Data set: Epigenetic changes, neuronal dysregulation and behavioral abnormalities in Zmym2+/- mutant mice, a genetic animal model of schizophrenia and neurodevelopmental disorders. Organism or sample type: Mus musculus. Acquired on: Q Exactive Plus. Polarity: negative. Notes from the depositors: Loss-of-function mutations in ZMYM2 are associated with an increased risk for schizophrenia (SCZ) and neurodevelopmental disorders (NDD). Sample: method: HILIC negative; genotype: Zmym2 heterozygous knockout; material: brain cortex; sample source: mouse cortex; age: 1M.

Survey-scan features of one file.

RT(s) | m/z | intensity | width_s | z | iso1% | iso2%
175 | 251.096 | 1.4e5 | 3 | - | - | -
175 | 325.185 | 1.4e6 | 4 | 1 | 20 | 5
175 | 407.258 | 7.8e5 | 4 | 1 | 24 | -
175 | 277.185 | 1.5e5 | 4 | - | - | -
176 | 117.075 | 1.3e6 | 6 | - | - | -
176 | 452.110 | 1.4e5 | 5 | - | - | -
176 | 136.937 | 1.1e5 | 1 | - | - | -
177 | 112.052 | 1.3e6 | 3 | - | - | -
177 | 73.030 | 2.6e5 | 3 | - | - | -
177 | 215.040 | 8.4e5 | 10 | - | - | -
177 | 295.123 | 8.2e5 | 4 | 1 | 12 | -
177 | 173.958 | 7.2e5 | 5 | - | - | -
177 | 315.104 | 6.8e5 | 4 | 1 | 17 | 36
177 | 453.106 | 6.1e5 | 5 | 1 | 20 | 4
177 | 173.018 | 2.9e5 | 8 | - | - | -
177 | 188.021 | 1.9e5 | 11 | - | - | -
177 | 197.030 | 1.2e5 | 6 | - | - | -
177 | 95.997 | 4.2e5 | 4 | - | - | -
177 | 253.021 | 3.4e5 | 14 | - | - | -
177 | 433.297 | 3.0e5 | 31 | - | - | -
177 | 76.970 | 1.1e6 | 2 | - | - | -
178 | 249.977 | 2.4e5 | 94 | - | - | -
178 | 98.025 | 1.2e5 | 1 | - | - | -
178 | 665.305 | 1.5e5 | 4 | 1 | 55 | -
178 | 155.010 | 1.4e6 | 30 | - | - | -
178 | 298.157 | 1.5e5 | 4 | - | - | -
179 | 173.958 | 8.7e5 | 8 | 1 | 15 | -
179 | 297.153 | 8.2e5 | 3 | - | - | -
179 | 73.029 | 2.8e5 | 2 | - | - | -
179 | 169.963 | 2.3e5 | 11 | 1 | 14 | -
179 | 75.009 | 1.4e5 | 9 | - | - | -
179 | 97.988 | 1.2e6 | 6 | - | - | -
179 | 112.052 | 1.0e6 | 2 | - | - | -
179 | 212.066 | 4.8e5 | 27 | - | - | -
179 | 187.973 | 3.5e5 | 13 | - | - | -
179 | 393.085 | 2.2e5 | 4 | 1 | 19 | -
179 | 557.301 | 1.6e5 | 3 | - | - | -
179 | 152.044 | 2.6e5 | 11 | - | - | -
179 | 156.952 | 1.3e5 | 11 | - | - | -
179 | 124.015 | 1.3e5 | 19 | - | - | -
180 | 167.021 | 1.2e5 | 11 | - | - | -
180 | 94.981 | 6.8e5 | 13 | - | - | -
180 | 246.941 | 2.2e5 | 9 | - | - | -
181 | 367.359 | 3.5e5 | 4 | 1 | 32 | -
181 | 126.003 | 1.5e5 | 15 | - | - | -
181 | 170.960 | 1.4e5 | 10 | - | - | -
181 | 112.052 | 8.0e5 | 8 | - | - | -
181 | 174.955 | 6.0e5 | 11 | - | - | -
181 | 156.944 | 6.0e5 | 12 | - | - | -
182 | 233.924 | 1.4e5 | 8 | - | - | -
182 | 141.017 | 1.1e6 | 43 | - | - | -
182 | 114.056 | 1.2e6 | 2 | - | - | -
182 | 365.343 | 7.0e5 | 4 | 1 | 27 | 4
182 | 128.035 | 3.2e5 | 2 | - | - | -
182 | 95.997 | 5.9e5 | 6 | - | - | -
182 | 183.018 | 2.8e5 | 20 | - | - | -
182 | 234.922 | 1.0e5 | 7 | - | - | -
182 | 321.244 | 1.0e5 | 3 | - | - | -
183 | 130.062 | 1.4e6 | 2 | - | - | -
183 | 140.018 | 9.7e5 | 23 | - | - | -
183 | 146.966 | 7.0e5 | 13 | - | - | -
183 | 339.328 | 5.9e5 | 4 | 1 | 24 | -
183 | 112.986 | 3.3e5 | 4 | - | - | -
183 | 122.976 | 2.5e5 | 7 | - | - | -
183 | 127.015 | 1.6e5 | 13 | - | - | -
183 | 363.327 | 1.3e5 | 4 | - | - | -
183 | 435.137 | 2.5e5 | 5 | - | - | -
183 | 351.327 | 1.1e5 | 3 | - | - | -
183 | 146.082 | 4.7e5 | 8 | - | - | -
183 | 119.017 | 4.5e5 | 9 | - | - | -
183 | 134.000 | 3.5e5 | 77 | - | - | -
183 | 188.971 | 2.9e5 | 13 | - | - | -
183 | 173.009 | 1.9e5 | 15 | - | - | -
183 | 359.296 | 8.3e5 | 4 | 1 | 35 | -
183 | 364.088 | 3.0e5 | 5 | - | - | -
184 | 482.120 | 1.1e6 | 9 | - | - | -
184 | 357.280 | 6.1e5 | 4 | 1 | 20 | -
184 | 150.042 | 5.9e5 | 6 | - | - | -
184 | 485.122 | 2.3e5 | 10 | - | - | -
184 | 412.211 | 1.8e5 | 4 | - | - | -
184 | 267.036 | 1.2e5 | 4 | - | - | -
184 | 345.080 | 1.1e5 | 3 | - | - | -
184 | 355.265 | 6.8e5 | 3 | - | - | -
184 | 480.285 | 1.3e5 | 3 | - | - | -
184 | 335.296 | 3.2e5 | 5 | 1 | 25 | -
185 | 239.129 | 1.1e6 | 4 | 1 | 16 | -
185 | 128.035 | 9.4e5 | 3 | 1 | 10 | -
185 | 171.103 | 1.8e5 | 4 | - | - | -
185 | 510.293 | 1.0e5 | 2 | - | - | -
185 | 484.120 | 8.8e5 | 9 | - | - | -
185 | 555.274 | 4.2e5 | 4 | - | - | -
185 | 501.199 | 3.5e5 | 3 | - | - | -
185 | 356.268 | 2.2e5 | 4 | - | - | -
185 | 539.305 | 1.3e5 | 1 | - | - | -
185 | 413.268 | 1.2e5 | 2 | - | - | -
185 | 311.296 | 8.7e5 | 4 | 1 | 25 | -
185 | 333.280 | 5.5e5 | 4 | 1 | 29 | -
185 | 102.056 | 2.8e5 | 7 | - | - | -
185 | 81.810 | 2.7e5 | 3 | - | - | -
185 | 177.165 | 1.4e5 | 3 | - | - | -
185 | 367.063 | 1.0e5 | 4 | - | - | -
186 | 128.035 | 1.2e6 | 3 | 1 | 7 | -
186 | 297.138 | 7.9e5 | 4 | - | - | -
186 | 327.804 | 2.2e5 | 3 | - | - | -
186 | 409.237 | 8.9e5 | 3 | 1 | 26 | -
186 | 229.196 | 5.5e5 | 3 | 1 | 22 | -
186 | 326.660 | 3.9e5 | 3 | 1 | 30 | -
186 | 327.814 | 1.4e5 | 2 | - | - | -
186 | 136.028 | 1.1e5 | 2 | - | - | -
186 | 509.289 | 5.3e5 | 3 | - | - | -
186 | 508.073 | 3.0e5 | 2 | - | - | -
186 | 215.115 | 2.3e5 | 6 | - | - | -
186 | 249.186 | 1.9e5 | 3 | - | - | -
186 | 78.724 | 1.6e5 | 2 | - | - | -
186 | 298.247 | 1.2e5 | 2 | - | - | -
186 | 241.145 | 6.1e5 | 3 | - | - | -
186 | 299.260 | 2.0e5 | 4 | - | - | -
186 | 531.272 | 1.7e5 | 4 | - | - | -
187 | 325.217 | 3.8e5 | 3 | - | - | -
187 | 477.199 | 3.2e5 | 3 | - | - | -
187 | 297.281 | 3.0e5 | 4 | - | - | -
187 | 191.181 | 1.8e5 | 3 | - | - | -
187 | 285.223 | 1.4e5 | 2 | - | - | -
187 | 73.127 | 2.5e5 | 2 | - | - | -
187 | 302.893 | 2.0e5 | 2 | - | - | -
187 | 422.100 | 8.2e5 | 7 | - | - | -
187 | 75.810 | 7.3e5 | 4 | - | - | -
187 | 197.155 | 5.8e5 | 4 | - | - | -
187 | 303.742 | 5.6e5 | 4 | - | - | -
187 | 303.752 | 3.5e5 | 4 | - | - | -
187 | 653.457 | 2.5e5 | 3 | - | - | -
187 | 292.892 | 2.2e5 | 8 | - | - | -
187 | 295.264 | 7.2e5 | 4 | - | - | -
187 | 271.228 | 3.3e5 | 4 | - | - | -
188 | 259.243 | 1.4e6 | 3 | 1 | 25 | -
188 | 302.722 | 9.7e5 | 4 | - | - | -
188 | 365.268 | 7.5e5 | 3 | - | - | -
188 | 424.099 | 5.2e5 | 5 | - | - | -
188 | 386.240 | 4.3e5 | 4 | - | - | -
188 | 205.196 | 3.1e5 | 3 | - | - | -
188 | 70.817 | 2.3e5 | 4 | - | - | -
188 | 407.281 | 1.9e5 | 8 | - | - | -
188 | 363.252 | 1.4e6 | 3 | 1 | 19 | -
188 | 451.090 | 3.2e5 | 5 | - | - | -
188 | 242.080 | 3.0e5 | 6 | - | - | -
188 | 629.457 | 2.2e5 | 2 | - | - | -
188 | 150.042 | 1.7e5 | 1 | - | - | -
188 | 297.244 | 5.8e5 | 3 | - | - | -
188 | 282.802 | 3.7e5 | 4 | - | - | -
188 | 72.984 | 2.2e5 | 3 | - | - | -
188 | 283.724 | 2.1e5 | 4 | - | - | -
188 | 70.313 | 4.0e5 | 4 | - | - | -
188 | 461.254 | 2.7e5 | 3 | - | - | -
188 | 281.712 | 2.3e5 | 4 | - | - | -
189 | 280.792 | 6.9e5 | 4 | 2 | 29 | -
189 | 73.127 | 2.7e5 | 5 | - | - | -
189 | 224.057 | 2.6e5 | 4 | - | - | -
189 | 377.237 | 1.7e5 | 3 | - | - | -
189 | 288.083 | 8.4e5 | 8 | - | - | -
189 | 300.218 | 5.1e5 | 3 | - | - | -
189 | 94.981 | 4.4e5 | 3 | - | - | -
189 | 281.703 | 4.1e5 | 4 | - | - | -
189 | 361.237 | 2.0e5 | 2 | - | - | -
189 | 295.228 | 1.6e5 | 4 | - | - | -
189 | 366.271 | 1.5e5 | 2 | - | - | -
189 | 228.233 | 1.5e5 | 2 | - | - | -
190 | 220.009 | 8.7e5 | 9 | - | - | -
190 | 100.040 | 4.1e5 | 5 | - | - | -
190 | 209.155 | 3.1e5 | 5 | - | - | -
190 | 98.025 | 1.6e5 | 9 | - | - | -
190 | 121.030 | 1.3e5 | 14 | - | - | -
191 | 294.056 | 4.2e5 | 6 | - | - | -
191 | 337.237 | 1.0e6 | 3 | 1 | 19 | -
191 | 449.204 | 8.4e5 | 4 | 1 | 30 | -
191 | 254.838 | 6.3e5 | 3 | - | - | -
191 | 255.626 | 3.6e5 | 3 | - | - | -
191 | 73.030 | 3.3e5 | 16 | - | - | -
191 | 342.266 | 2.5e5 | 4 | - | - | -
191 | 255.633 | 2.4e5 | 3 | - | - | -
191 | 309.026 | 2.1e5 | 6 | - | - | -
191 | 446.104 | 1.4e5 | 3 | - | - | -
191 | 73.127 | 1.3e5 | 1 | - | - | -
191 | 202.054 | 1.1e5 | 13 | - | - | -
191 | 343.229 | 4.4e5 | 5 | - | - | -
191 | 251.202 | 3.7e5 | 4 | - | - | -
191 | 249.186 | 2.8e5 | 3 | - | - | -
191 | 269.212 | 2.4e5 | 5 | - | - | -
192 | 391.070 | 3.1e5 | 4 | - | - | -
192 | 309.171 | 2.3e5 | 3 | - | - | -
192 | 351.221 | 2.1e5 | 3 | - | - | -
192 | 451.073 | 1.9e5 | 3 | - | - | -
192 | 312.083 | 1.8e5 | 5 | - | - | -
192 | 133.992 | 1.7e5 | 2 | - | - | -
192 | 174.962 | 1.3e5 | 2 | - | - | -
192 | 255.496 | 1.3e5 | 2 | - | - | -
192 | 255.838 | 1.1e5 | 2 | - | - | -
192 | 322.093 | 3.2e5 | 4 | - | - | -
192 | 133.016 | 2.0e5 | 4 | - | - | -
192 | 208.069 | 1.7e5 | 13 | - | - | -
192 | 166.079 | 1.7e5 | 3 | - | - | -
192 | 79.957 | 1.0e5 | 6 | - | - | -
192 | 241.218 | 1.3e6 | 4 | 1 | 19 | -
192 | 80.965 | 2.0e5 | 4 | - | - | -
192 | 93.022 | 1.4e5 | 3 | - | - | -
192 | 165.069 | 1.2e5 | 3 | - | - | -
192 | 127.051 | 9.1e5 | 2 | - | - | -
192 | 363.074 | 4.6e5 | 4 | - | - | -
192 | 72.009 | 3.0e5 | 4 | - | - | -
192 | 246.075 | 1.9e5 | 4 | - | - | -
192 | 439.091 | 1.7e5 | 7 | - | - | -
192 | 344.232 | 1.6e5 | 4 | - | - | -
192 | 362.078 | 1.6e5 | 2 | - | - | -
193 | 137.038 | 2.1e5 | 6 | - | - | -
193 | 97.988 | 1.0e6 | 8 | - | - | -
193 | 163.868 | 1.2e5 | 4 | - | - | -
193 | 192.990 | 1.9e5 | 8 | - | - | -
193 | 103.055 | 1.7e5 | 4 | - | - | -
193 | 127.015 | 1.4e5 | 7 | - | - | -
193 | 319.228 | 9.7e5 | 5 | - | - | -
193 | 405.177 | 2.6e5 | 5 | - | - | -
193 | 135.048 | 1.7e5 | 2 | - | - | -
193 | 128.055 | 1.1e5 | 6 | - | - | -
194 | 156.013 | 1.2e5 | 2 | - | - | -
194 | 116.035 | 1.3e5 | 16 | - | - | -
194 | 320.232 | 2.3e5 | 5 | - | - | -
194 | 154.062 | 1.1e6 | 8 | - | - | -
194 | 225.186 | 2.9e5 | 4 | 1 | 21 | -
195 | 94.981 | 5.9e5 | 6 | - | - | -
195 | 285.072 | 3.2e5 | 5 | - | - | -
195 | 239.040 | 1.5e5 | 7 | - | - | -
195 | 375.056 | 1.3e5 | 4 | - | - | -
195 | 75.009 | 1.2e5 | 2 | - | - | -
195 | 110.976 | 8.4e5 | 4 | - | - | -
195 | 182.012 | 1.3e5 | 2 | - | - | -
196 | 179.056 | 1.0e6 | 10 | - | - | -
196 | 140.018 | 6.1e5 | 32 | - | - | -
196 | 236.106 | 5.2e5 | 4 | - | - | -
196 | 200.990 | 3.7e5 | 18 | - | - | -
196 | 130.087 | 2.6e5 | 2 | - | - | -
196 | 135.040 | 2.5e5 | 4 | - | - | -
196 | 130.062 | 1.7e5 | 3 | - | - | -
196 | 123.057 | 1.3e5 | 8 | - | - | -
196 | 209.067 | 1.3e5 | 17 | - | - | -
196 | 177.047 | 1.2e5 | 9 | - | - | -
196 | 206.050 | 1.0e5 | 3 | - | - | -
196 | 146.966 | 7.9e5 | 5 | - | - | -
196 | 221.155 | 3.7e5 | 4 | - | - | -
196 | 217.035 | 3.5e5 | 10 | - | - | -
196 | 157.013 | 2.0e5 | 3 | - | - | -
196 | 213.186 | 1.9e5 | 5 | - | - | -
196 | 299.260 | 1.8e5 | 4 | - | - | -
196 | 129.056 | 1.5e5 | 7 | - | - | -
196 | 390.255 | 1.3e5 | 24 | - | - | -
196 | 182.028 | 1.1e5 | 11 | - | - | -
196 | 136.007 | 1.1e5 | 6 | - | - | -
196 | 169.963 | 2.2e5 | 13 | 1 | 14 | -
196 | 285.047 | 4.1e5 | 16 | - | - | -
196 | 416.271 | 1.2e5 | 7 | - | - | -
197 | 97.988 | 1.1e6 | 1 | - | - | -
197 | 76.970 | 1.1e6 | 7 | - | - | -
197 | 155.947 | 9.0e5 | 17 | - | - | -
197 | 94.981 | 6.7e5 | 6 | - | - | -
197 | 149.995 | 1.7e5 | 28 | - | - | -
197 | 174.955 | 6.5e5 | 17 | - | - | -
197 | 425.095 | 2.6e5 | 4 | 1 | 19 | -
197 | 297.244 | 2.5e5 | 5 | - | - | -
197 | 174.097 | 1.5e5 | 6 | - | - | -
197 | 312.051 | 1.4e5 | 7 | - | - | -
197 | 87.009 | 1.3e5 | 7 | - | - | -
197 | 75.009 | 1.2e5 | 3 | - | - | -
197 | 187.973 | 3.8e5 | 16 | 1 | 15 | -
197 | 136.937 | 1.5e5 | 5 | - | - | -
197 | 448.052 | 1.2e5 | 5 | - | - | -
198 | 295.228 | 1.7e5 | 6 | 1 | 26 | -
198 | 199.171 | 8.9e5 | 4 | 1 | 16 | -
198 | 234.922 | 1.3e5 | 9 | - | - | -
198 | 131.083 | 1.0e5 | 5 | - | - | -
198 | 136.937 | 1.6e5 | 1 | - | - | -
198 | 219.078 | 1.0e5 | 4 | - | - | -
198 | 233.924 | 2.0e5 | 6 | - | - | -
198 | 130.062 | 1.5e5 | 2 | - | - | -
198 | 96.976 | 1.1e5 | 12 | - | - | -
198 | 267.037 | 1.0e5 | 14 | - | - | -
199 | 97.988 | 1.0e6 | 2 | - | - | -
199 | 395.101 | 9.2e5 | 12 | - | - | -
199 | 173.958 | 9.1e5 | 17 | 1 | 18 | 5
199 | 156.944 | 6.3e5 | 16 | - | - | -
199 | 427.323 | 2.5e5 | 4 | - | - | -
199 | 394.105 | 2.4e5 | 12 | - | - | -
199 | 170.960 | 1.4e5 | 8 | - | - | -
199 | 182.029 | 1.2e5 | 11 | - | - | -
199 | 232.925 | 1.1e6 | 16 | - | - | -
199 | 130.051 | 5.6e5 | 2 | - | - | -
199 | 292.892 | 3.3e5 | 16 | - | - | -
199 | 420.126 | 1.5e5 | 4 | - | - | -
199 | 136.937 | 1.4e5 | 10 | - | - | -
199 | 156.952 | 1.2e5 | 10 | - | - | -
199 | 271.228 | 1.3e5 | 4 | 1 | 26 | -
199 | 75.009 | 1.4e5 | 4 | - | - | -
200 | 130.051 | 6.1e5 | 1 | - | - | -
200 | 279.197 | 4.2e5 | 4 | - | - | -
200 | 95.997 | 3.8e5 | 8 | - | - | -
200 | 208.073 | 2.5e5 | 19 | - | - | -
200 | 277.145 | 2.4e5 | 3 | - | - | -
200 | 184.025 | 1.8e5 | 26 | - | - | -
200 | 126.003 | 1.5e5 | 14 | - | - | -
200 | 451.091 | 1.2e5 | 12 | - | - | -
200 | 76.970 | 8.7e5 | 1 | - | - | -
200 | 73.030 | 2.9e5 | 4 | - | - | -
200 | 325.033 | 1.7e5 | 10 | - | - | -
200 | 82.954 | 1.4e5 | 4 | - | - | -
200 | 127.015 | 1.2e5 | 3 | - | - | -
200 | 170.044 | 1.7e5 | 5 | - | - | -
200 | 139.019 | 1.6e5 | 2 | - | - | -
201 | 130.051 | 6.4e5 | 1 | 1 | 7 | -
201 | 171.139 | 1.2e5 | 6 | - | - | -
201 | 128.035 | 1.1e5 | 1 | - | - | -
201 | 130.087 | 2.7e5 | 11 | - | - | -
201 | 161.082 | 2.1e5 | 4 | - | - | -
202 | 94.981 | 6.2e5 | 2 | - | - | -
202 | 122.976 | 3.3e5 | 18 | - | - | -
202 | 139.019 | 1.8e5 | 3 | - | - | -
202 | 180.034 | 1.6e5 | 3 | - | - | -
202 | 638.256 | 1.2e5 | 3 | - | - | -
202 | 468.105 | 4.6e5 | 6 | - | - | -
202 | 573.111 | 1.7e5 | 6 | - | - | -
202 | 378.104 | 1.0e5 | 4 | - | - | -
202 | 270.081 | 1.0e5 | 6 | - | - | -
203 | 263.058 | 1.1e5 | 4 | - | - | -
203 | 535.154 | 9.0e5 | 5 | 1 | 27 | 6
203 | 139.020 | 1.4e5 | 2 | - | - | -
203 | 138.020 | 2.7e5 | 4 | - | - | -
203 | 270.065 | 1.4e5 | 6 | - | - | -
204 | 269.079 | 9.2e5 | 6 | - | - | -
204 | 266.651 | 2.4e5 | 6 | - | - | -
204 | 159.078 | 2.0e5 | 5 | - | - | -
204 | 561.126 | 1.5e5 | 5 | 1 | 30 | -
204 | 349.077 | 9.1e5 | 9 | 1 | 15 | -
204 | 330.070 | 5.7e5 | 8 | - | - | -
204 | 233.118 | 1.7e5 | 4 | - | - | -
204 | 396.104 | 1.5e5 | 11 | - | - | -
204 | 267.494 | 1.4e5 | 6 | - | - | -
204 | 128.035 | 1.4e5 | 5 | - | - | -
204 | 172.992 | 1.0e5 | 5 | - | - | -
204 | 303.050 | 1.5e5 | 6 | - | - | -
204 | 157.124 | 3.1e5 | 4 | - | - | -
205 | 114.020 | 1.1e5 | 6 | - | - | -
205 | 73.030 | 2.9e5 | 3 | - | - | -
205 | 171.103 | 2.0e5 | 6 | - | - | -
205 | 123.057 | 1.1e5 | 14 | - | - | -
205 | 94.981 | 6.2e5 | 4 | - | - | -
205 | 409.080 | 5.6e5 | 5 | 1 | 19 | -
205 | 90.986 | 2.0e5 | 14 | - | - | -
205 | 188.987 | 1.8e5 | 4 | - | - | -
205 | 71.014 | 1.6e5 | 17 | - | - | -
205 | 76.970 | 8.9e5 | 4 | - | - | -
205 | 315.197 | 2.3e5 | 5 | - | - | -
205 | 351.218 | 2.1e5 | 5 | - | - | -
205 | 408.084 | 2.0e5 | 4 | - | - | -
205 | 333.208 | 1.9e5 | 5 | - | - | -
206 | 75.009 | 4.1e5 | 2 | - | - | -
206 | 73.029 | 2.9e5 | 2 | - | - | -
206 | 335.080 | 1.9e5 | 6 | - | - | -
206 | 129.019 | 1.8e5 | 4 | - | - | -
206 | 160.912 | 8.3e5 | 29 | - | - | -
207 | 159.093 | 1.7e5 | 4 | 1 | 17 | -
207 | 142.066 | 1.1e5 | 3 | - | - | -
207 | 285.086 | 1.1e5 | 4 | - | - | -
207 | 352.052 | 4.9e5 | 5 | 1 | 11 | -
207 | 116.051 | 3.1e5 | 4 | - | - | -
207 | 145.087 | 1.6e5 | 4 | - | - | -
207 | 103.004 | 8.4e5 | 2 | - | - | -
208 | 346.987 | 6.9e5 | 11 | - | - | -
208 | 393.067 | 2.1e5 | 3 | 1 | 18 | -
208 | 259.955 | 6.6e5 | 10 | - | - | -
208 | 95.997 | 2.9e5 | 2 | - | - | -
208 | 289.056 | 2.9e5 | 4 | - | - | -
208 | 73.029 | 2.4e5 | 1 | - | - | -
208 | 225.065 | 1.2e5 | 3 | - | - | -
208 | 172.062 | 1.4e5 | 4 | - | - | -
209 | 117.056 | 7.5e5 | 2 | - | - | -
209 | 213.016 | 2.1e5 | 4 | 1 | 13 | -
209 | 239.040 | 1.3e5 | 6 | - | - | -
209 | 75.009 | 1.2e6 | 3 | - | - | -
209 | 197.955 | 1.1e5 | 9 | - | - | -
209 | 131.071 | 4.9e5 | 5 | 1 | 9 | -
209 | 73.030 | 2.5e5 | 2 | - | - | -
210 | 158.912 | 9.0e5 | 30 | - | - | -
210 | 124.007 | 3.5e5 | 1 | - | - | -
210 | 113.022 | 2.7e5 | 5 | - | - | -
210 | 115.997 | 4.8e5 | 4 | - | - | -
210 | 228.997 | 2.8e5 | 3 | 1 | 10 | -
210 | 187.981 | 1.9e5 | 3 | - | - | -
211 | 99.006 | 1.3e5 | 6 | - | - | -
211 | 189.009 | 1.1e5 | 7 | - | - | -
211 | 85.027 | 3.5e5 | 4 | - | - | -
211 | 157.012 | 3.1e5 | 3 | - | - | -
212 | 73.030 | 2.4e5 | 1 | - | - | -
212 | 129.020 | 1.0e5 | 8 | - | - | -
212 | 124.992 | 7.1e5 | 1 | - | - | -
